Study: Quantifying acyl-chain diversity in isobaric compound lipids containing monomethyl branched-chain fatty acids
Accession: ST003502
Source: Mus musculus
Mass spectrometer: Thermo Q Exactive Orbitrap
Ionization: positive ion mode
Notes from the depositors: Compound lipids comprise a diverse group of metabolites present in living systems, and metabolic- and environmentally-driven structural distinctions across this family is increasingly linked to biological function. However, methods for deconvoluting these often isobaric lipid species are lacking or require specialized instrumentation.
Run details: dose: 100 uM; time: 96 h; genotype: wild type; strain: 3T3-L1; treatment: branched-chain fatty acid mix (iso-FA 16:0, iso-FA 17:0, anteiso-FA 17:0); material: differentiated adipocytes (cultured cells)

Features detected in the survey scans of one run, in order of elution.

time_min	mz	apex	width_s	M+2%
14.79	792.7062	7.1e5	3	-
14.81	846.7530	1.4e6	3	-
14.81	794.7215	1.1e6	2	-
14.81	876.7993	1.1e6	2	-
14.81	818.7221	1.1e6	3	-
14.81	874.7842	7.9e5	2	-
14.81	829.7963	6.8e5	3	-
14.81	836.7679	6.0e5	2	-
14.81	862.7842	3.9e5	2	-
14.81	864.7997	3.2e5	3	-
14.81	825.6932	2.2e5	2	-
14.84	836.7666	1.8e6	2	29
14.84	834.7519	1.7e6	2	-
14.84	827.7798	1.5e6	3	-
14.84	855.8109	1.2e6	2	-
14.84	808.7365	1.2e6	2	-
14.84	862.7827	1.2e6	2	-
14.84	857.8257	1.1e6	2	-
14.84	806.7211	9.1e5	3	-
14.84	766.6894	8.5e5	3	-
14.84	844.7369	7.6e5	3	-
14.84	864.7972	7.4e5	2	25
14.84	790.6900	7.2e5	3	-
14.84	549.4861	7.1e5	2	-
14.84	801.7647	6.6e5	3	-
14.84	896.7668	6.0e5	4	-
14.84	902.8144	5.7e5	3	-
14.84	832.7363	5.3e5	3	-
14.84	894.7514	4.9e5	3	-
14.84	780.7052	4.9e5	3	-
14.84	825.6923	4.4e5	2	-
14.84	663.4517	4.4e5	2	-
14.84	904.8289	4.4e5	2	-
14.84	860.7678	4.3e5	3	-
14.84	890.8140	3.8e5	2	-
14.84	732.5509	3.7e5	3	-
14.84	898.7819	3.7e5	4	-
14.84	900.7985	3.6e5	3	-
14.84	760.5830	3.5e5	3	-
14.84	547.4707	3.4e5	4	-
